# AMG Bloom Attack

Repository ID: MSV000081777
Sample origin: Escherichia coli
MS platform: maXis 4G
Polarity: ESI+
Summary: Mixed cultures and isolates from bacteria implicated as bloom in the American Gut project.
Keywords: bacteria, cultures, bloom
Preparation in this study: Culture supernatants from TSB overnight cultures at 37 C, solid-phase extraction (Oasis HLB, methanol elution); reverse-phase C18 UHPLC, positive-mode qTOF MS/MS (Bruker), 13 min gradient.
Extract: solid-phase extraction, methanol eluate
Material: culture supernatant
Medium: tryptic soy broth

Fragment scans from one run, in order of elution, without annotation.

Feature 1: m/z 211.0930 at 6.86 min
<peaks>
86.042;0.011
86.074;0.132
87.072;0.007
95.060;0.011
98.037;0.061
99.054;0.010
114.060;0.041
127.048;0.006
138.090;0.009
154.031;0.015
154.054;0.010
155.038;0.007
167.116;0.013
168.099;0.010
176.024;0.010
183.112;0.025
184.110;0.012
194.070;0.010
211.093;1.000
</peaks>

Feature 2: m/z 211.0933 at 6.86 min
<peaks>
86.075;0.125
87.077;0.011
92.946;0.007
95.059;0.019
98.035;0.106
99.038;0.009
105.042;0.016
114.064;0.040
115.065;0.009
118.001;0.012
119.033;0.017
123.999;0.014
138.077;0.009
138.096;0.040
154.038;0.066
155.117;0.027
156.038;0.011
166.082;0.009
171.070;0.015
172.936;0.009
175.854;0.014
183.108;0.024
184.069;0.009
185.120;0.013
193.103;0.009
206.770;0.011
209.084;0.012
211.093;1.000
</peaks>

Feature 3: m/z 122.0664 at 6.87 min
<peaks>
79.032;0.112
81.014;0.109
105.044;1.000
122.067;0.244
</peaks>

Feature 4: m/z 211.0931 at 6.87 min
<peaks>
74.907;0.012
86.075;0.170
87.073;0.018
95.053;0.012
98.034;0.060
114.053;0.025
136.074;0.030
138.094;0.017
153.122;0.013
154.036;0.056
168.095;0.014
183.104;0.047
184.117;0.025
185.118;0.011
188.018;0.023
195.031;0.036
211.093;1.000
</peaks>

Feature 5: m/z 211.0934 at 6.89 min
<peaks>
82.045;0.025
86.075;0.212
87.078;0.027
98.036;0.125
110.031;0.014
114.062;0.023
123.007;0.017
127.002;0.019
138.091;0.014
141.029;0.016
153.028;0.035
154.020;0.038
155.044;0.017
155.117;0.031
183.102;0.048
185.127;0.017
195.019;0.026
211.094;1.000
</peaks>

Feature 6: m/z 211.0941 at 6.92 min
<peaks>
86.078;0.090
97.038;0.017
98.033;0.100
138.095;0.085
154.016;0.039
154.036;0.051
155.036;0.020
155.117;0.022
156.032;0.027
156.122;0.016
166.079;0.016
183.105;0.135
184.109;0.013
186.925;0.028
192.015;0.018
194.034;0.028
211.096;1.000
</peaks>

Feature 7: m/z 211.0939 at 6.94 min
<peaks>
74.916;0.018
86.076;0.197
87.080;0.029
92.967;0.022
98.034;0.080
114.063;0.069
126.018;0.026
134.020;0.024
137.035;0.021
138.086;0.049
140.110;0.029
147.073;0.020
151.077;0.020
154.037;0.040
155.043;0.027
155.120;0.019
168.105;0.032
183.105;0.151
184.106;0.021
185.126;0.017
194.068;0.022
211.095;1.000
</peaks>

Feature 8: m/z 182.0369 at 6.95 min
<peaks>
96.947;0.076
109.042;0.060
138.061;0.112
139.038;0.100
140.011;0.104
153.101;0.092
153.827;0.100
155.079;0.068
158.933;0.068
163.056;0.084
164.010;0.104
164.033;0.080
165.031;0.088
178.091;0.144
182.040;1.000
</peaks>

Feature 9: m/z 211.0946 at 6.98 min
<peaks>
79.008;0.021
81.051;0.016
86.075;0.191
98.038;0.030
112.058;0.013
114.065;0.023
128.929;0.013
138.094;0.058
139.057;0.013
141.960;0.014
154.029;0.012
155.118;0.018
183.107;0.067
185.114;0.011
194.044;0.013
194.072;0.011
195.062;0.013
211.094;1.000
</peaks>

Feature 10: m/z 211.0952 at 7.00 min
<peaks>
86.075;0.236
98.017;0.010
98.034;0.043
99.043;0.026
110.036;0.020
112.000;0.012
114.061;0.036
115.073;0.021
123.046;0.010
123.064;0.017
127.057;0.021
138.097;0.049
139.029;0.020
140.106;0.033
141.114;0.021
154.037;0.045
155.119;0.016
164.996;0.018
165.016;0.018
167.019;0.019
167.135;0.010
183.107;0.065
194.075;0.018
211.094;1.000
</peaks>

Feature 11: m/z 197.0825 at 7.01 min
<peaks>
98.033;0.046
99.040;0.032
100.054;0.028
124.088;0.053
125.941;0.035
141.101;0.029
154.042;0.077
155.040;0.030
157.997;0.036
169.089;0.219
170.098;0.018
171.114;0.042
180.062;0.025
197.083;1.000
</peaks>

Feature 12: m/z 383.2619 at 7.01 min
<peaks>
109.077;1.000
110.060;0.074
117.062;0.077
127.079;0.115
129.072;0.077
136.042;0.071
144.046;0.101
147.013;0.077
175.038;0.062
215.093;0.189
239.189;0.151
239.973;0.053
240.087;0.071
266.025;0.068
272.073;0.044
298.965;0.074
317.719;0.050
341.256;0.068
350.992;0.065
365.249;0.059
381.202;0.118
381.231;0.080
</peaks>

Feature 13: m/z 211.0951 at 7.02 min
<peaks>
86.042;0.016
86.075;0.143
87.078;0.028
98.034;0.018
99.037;0.026
114.062;0.020
125.040;0.029
138.090;0.036
149.055;0.021
153.027;0.012
154.035;0.061
155.120;0.042
167.120;0.017
183.109;0.078
184.113;0.023
185.026;0.011
192.830;0.017
205.080;0.020
209.195;0.011
211.095;1.000
</peaks>

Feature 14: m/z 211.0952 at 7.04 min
<peaks>
80.886;0.029
84.062;0.021
84.949;0.015
86.075;0.159
87.079;0.013
95.029;0.027
122.067;0.018
126.092;0.014
127.058;0.036
130.967;0.014
138.089;0.026
154.037;0.117
155.036;0.027
155.133;0.024
156.028;0.013
161.986;0.014
164.070;0.020
168.111;0.016
183.085;0.024
183.110;0.060
211.096;1.000
</peaks>

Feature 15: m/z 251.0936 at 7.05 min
<peaks>
83.045;0.217
84.060;0.135
86.077;0.300
87.074;0.140
110.042;0.353
120.028;0.097
125.066;0.111
138.031;0.140
140.016;0.140
140.122;0.145
154.078;0.159
163.046;0.140
166.027;0.101
167.109;0.121
173.043;0.135
178.094;0.169
179.096;0.290
190.061;0.155
195.073;0.155
218.031;0.140
223.077;0.101
223.107;0.208
234.073;0.101
236.147;0.053
251.090;1.000
</peaks>

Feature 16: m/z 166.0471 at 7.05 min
<peaks>
79.036;0.137
95.039;0.197
96.038;0.073
102.946;0.081
120.051;1.000
122.060;0.115
124.060;0.282
148.034;0.094
148.991;0.094
150.014;0.120
152.024;0.111
166.051;0.316
</peaks>

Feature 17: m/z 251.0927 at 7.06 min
<peaks>
82.031;0.070
84.940;0.034
93.024;0.042
110.046;0.227
111.041;0.027
127.017;0.035
130.024;0.030
137.080;0.032
146.031;0.021
148.020;0.055
148.977;0.035
152.035;0.031
155.040;0.041
166.021;0.168
167.086;0.048
177.040;0.075
178.091;0.045
190.976;0.025
205.092;0.045
223.098;0.104
224.110;0.027
228.064;0.045
231.793;0.031
244.730;0.030
245.896;0.031
247.927;0.038
251.093;1.000
</peaks>

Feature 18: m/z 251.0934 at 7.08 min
<peaks>
86.076;0.056
95.025;0.054
109.040;0.054
110.045;0.312
111.031;0.073
125.041;0.156
129.075;0.068
138.088;0.044
166.019;0.088
179.103;0.054
191.062;0.075
211.034;0.083
211.097;0.097
224.083;0.056
232.107;0.046
233.085;0.073
234.054;0.058
234.079;0.044
235.076;0.058
251.093;1.000
</peaks>

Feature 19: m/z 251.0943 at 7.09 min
<peaks>
83.038;0.356
87.074;0.452
110.046;1.000
129.071;0.356
146.971;0.452
164.961;0.178
165.100;0.301
166.023;0.466
177.033;0.192
195.068;0.411
223.095;0.849
229.016;0.164
235.073;0.356
</peaks>

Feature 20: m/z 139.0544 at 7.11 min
<peaks>
79.003;0.074
109.047;0.172
110.033;0.060
116.944;0.187
118.941;0.095
121.010;0.077
121.046;0.342
124.032;0.123
139.055;1.000
</peaks>

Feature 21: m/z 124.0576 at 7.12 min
<peaks>
98.951;0.064
106.043;0.052
108.031;0.077
120.021;0.058
124.058;1.000
</peaks>

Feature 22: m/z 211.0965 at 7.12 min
<peaks>
82.046;0.019
86.076;0.193
96.057;0.015
98.037;0.104
114.064;0.015
125.055;0.018
138.097;0.057
140.018;0.010
143.012;0.013
153.033;0.017
154.038;0.042
155.044;0.023
155.102;0.011
155.122;0.016
166.072;0.023
166.086;0.021
183.107;0.095
184.112;0.018
211.096;1.000
</peaks>

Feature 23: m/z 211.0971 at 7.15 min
<peaks>
83.030;0.016
86.076;0.166
98.037;0.046
99.042;0.025
114.066;0.014
127.068;0.008
135.934;0.012
136.091;0.011
138.093;0.010
146.048;0.011
153.031;0.030
154.037;0.011
155.121;0.023
156.124;0.011
165.021;0.016
167.113;0.021
169.039;0.011
172.946;0.010
183.107;0.043
184.104;0.016
211.097;1.000
</peaks>

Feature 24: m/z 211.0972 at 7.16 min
<peaks>
82.994;0.020
86.055;0.013
86.078;0.082
98.036;0.043
114.067;0.102
127.052;0.015
135.070;0.021
136.082;0.026
138.026;0.014
138.096;0.055
143.042;0.013
153.032;0.019
154.045;0.053
181.079;0.023
183.076;0.011
183.104;0.083
184.024;0.021
185.037;0.025
185.123;0.039
194.875;0.021
211.096;1.000
</peaks>

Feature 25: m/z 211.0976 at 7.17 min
<peaks>
86.076;0.131
87.085;0.022
98.039;0.061
115.073;0.010
126.050;0.009
136.065;0.016
137.039;0.013
138.097;0.016
138.179;0.013
139.109;0.012
148.905;0.018
150.983;0.013
154.039;0.037
155.122;0.027
182.006;0.005
183.112;0.036
184.160;0.007
209.116;0.007
211.098;1.000
</peaks>

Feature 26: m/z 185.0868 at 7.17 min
<peaks>
76.913;0.084
86.077;0.321
97.042;0.104
103.032;0.137
110.051;0.088
115.942;0.096
117.944;0.076
126.934;0.080
132.937;0.193
134.037;0.084
135.914;0.104
138.884;0.048
140.072;0.153
141.006;0.092
141.938;0.084
148.931;0.092
152.062;0.112
156.078;0.080
157.923;0.076
162.037;0.165
173.937;0.088
179.928;0.108
181.945;0.068
185.089;1.000
</peaks>

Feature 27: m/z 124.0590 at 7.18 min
<peaks>
97.007;0.046
106.035;0.046
106.050;0.103
116.945;0.068
124.060;1.000
</peaks>

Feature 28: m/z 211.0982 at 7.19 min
<peaks>
81.020;0.011
81.050;0.010
84.053;0.007
84.062;0.011
86.076;0.132
87.079;0.009
97.039;0.010
98.038;0.036
114.073;0.024
127.055;0.010
138.093;0.009
139.102;0.021
154.037;0.021
155.047;0.012
155.118;0.028
165.063;0.011
166.083;0.008
168.032;0.013
168.107;0.011
183.109;0.063
184.116;0.007
194.068;0.008
211.099;1.000
</peaks>

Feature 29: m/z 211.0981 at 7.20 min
<peaks>
86.076;0.151
98.039;0.017
99.043;0.010
109.076;0.012
110.028;0.011
114.068;0.019
138.097;0.050
139.105;0.014
148.977;0.007
153.035;0.007
153.047;0.009
154.011;0.021
154.038;0.020
166.082;0.010
169.058;0.010
177.064;0.010
183.108;0.039
211.098;1.000
</peaks>

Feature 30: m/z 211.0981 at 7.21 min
<peaks>
84.061;0.037
86.076;0.190
98.038;0.132
100.030;0.016
110.034;0.030
127.057;0.018
138.061;0.021
138.098;0.047
143.085;0.018
152.995;0.015
154.041;0.065
155.045;0.026
156.122;0.017
183.059;0.019
183.109;0.060
186.064;0.020
193.031;0.023
209.079;0.020
211.098;1.000
</peaks>

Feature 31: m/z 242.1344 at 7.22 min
<peaks>
84.023;0.049
84.064;0.097
85.019;0.085
86.077;0.163
112.054;0.038
113.079;0.127
114.083;0.053
117.022;0.055
120.056;0.047
129.075;0.030
133.071;0.091
141.069;0.121
141.929;0.057
152.107;0.085
169.059;0.047
170.056;0.047
179.068;0.049
181.060;0.059
185.093;0.055
189.000;0.047
197.059;0.030
197.088;0.057
197.110;0.055
198.940;0.047
202.846;0.047
211.071;0.049
212.083;0.064
223.113;0.042
225.076;0.049
225.110;0.716
226.113;0.131
240.044;0.042
240.078;0.047
242.132;1.000
</peaks>

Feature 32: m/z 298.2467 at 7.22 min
<peaks>
83.068;0.097
115.015;0.078
116.082;0.066
166.007;0.066
174.067;0.044
220.825;0.066
233.857;0.078
250.830;0.063
256.217;0.066
259.829;0.056
275.195;0.069
298.246;1.000
</peaks>

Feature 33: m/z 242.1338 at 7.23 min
<peaks>
84.059;0.147
87.077;0.047
97.041;0.030
97.077;0.045
99.095;0.030
109.037;0.073
109.052;0.047
110.050;0.056
112.049;0.026
122.047;0.039
136.049;0.056
141.053;0.039
141.070;0.058
151.023;0.024
153.046;0.049
153.068;0.053
179.982;0.047
184.842;0.034
198.923;0.041
206.014;0.043
211.054;0.055
217.089;0.047
224.900;0.051
225.113;0.605
226.115;0.195
242.137;1.000
</peaks>

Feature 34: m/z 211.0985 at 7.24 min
<peaks>
84.064;0.049
86.078;0.233
97.043;0.035
98.038;0.172
114.066;0.045
127.056;0.028
128.060;0.032
138.097;0.092
150.098;0.028
152.994;0.035
154.049;0.034
154.946;0.025
155.123;0.083
159.057;0.026
166.086;0.024
168.100;0.023
169.039;0.031
183.110;0.132
183.135;0.039
184.111;0.033
185.120;0.019
194.001;0.018
194.081;0.025
195.081;0.033
206.032;0.027
211.100;1.000
</peaks>

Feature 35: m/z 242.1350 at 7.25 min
<peaks>
84.060;0.078
86.078;0.074
95.031;0.066
98.031;0.083
109.042;0.044
113.019;0.064
114.083;0.070
120.055;0.034
123.066;0.052
129.074;0.048
130.078;0.058
133.946;0.052
134.062;0.095
137.072;0.054
139.021;0.048
141.064;0.060
152.026;0.050
152.105;0.058
154.041;0.070
161.942;0.032
166.066;0.052
169.046;0.036
178.922;0.042
181.059;0.042
181.128;0.042
197.116;0.145
198.014;0.034
198.044;0.062
225.113;0.805
226.117;0.074
242.134;1.000
</peaks>

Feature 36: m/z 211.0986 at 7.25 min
<peaks>
86.077;0.197
98.038;0.129
101.073;0.024
138.100;0.061
140.109;0.025
149.074;0.030
150.059;0.014
153.029;0.021
154.041;0.084
155.118;0.010
156.044;0.020
180.036;0.016
183.110;0.030
184.114;0.022
211.099;1.000
</peaks>

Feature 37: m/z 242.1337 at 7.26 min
<peaks>
84.022;0.099
84.062;0.148
85.020;0.148
86.079;0.201
113.085;0.218
114.019;0.053
115.014;0.158
117.045;0.092
120.056;0.141
122.067;0.088
124.012;0.106
141.069;0.169
142.085;0.130
152.106;0.102
153.033;0.099
154.037;0.102
169.060;0.070
181.033;0.141
184.071;0.099
190.057;0.106
197.072;0.095
197.122;0.123
200.156;0.074
205.145;0.109
215.095;0.077
225.111;1.000
226.114;0.166
242.132;0.968
</peaks>

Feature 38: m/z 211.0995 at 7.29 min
<peaks>
86.077;0.350
96.064;0.019
98.040;0.107
114.052;0.028
114.067;0.022
129.079;0.021
136.072;0.023
138.095;0.044
139.088;0.026
150.050;0.023
152.910;0.021
153.035;0.027
154.040;0.027
155.118;0.053
156.855;0.018
166.087;0.016
183.109;0.114
184.115;0.019
193.094;0.024
194.079;0.016
211.099;1.000
</peaks>

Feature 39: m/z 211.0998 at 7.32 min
<peaks>
85.084;0.014
86.074;0.059
87.077;0.021
95.063;0.017
98.040;0.043
99.067;0.008
110.036;0.028
114.064;0.022
114.080;0.019
126.062;0.022
138.097;0.059
150.037;0.018
153.034;0.020
154.035;0.062
166.082;0.019
167.125;0.016
168.101;0.021
169.063;0.028
177.097;0.019
178.934;0.018
182.091;0.011
183.110;0.118
184.115;0.025
211.099;1.000
</peaks>

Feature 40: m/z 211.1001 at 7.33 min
<peaks>
86.077;0.144
87.076;0.017
98.037;0.093
114.068;0.070
120.032;0.014
128.042;0.022
138.097;0.041
139.101;0.017
153.034;0.022
154.042;0.067
155.120;0.046
165.109;0.018
183.110;0.075
194.080;0.015
211.101;1.000
</peaks>
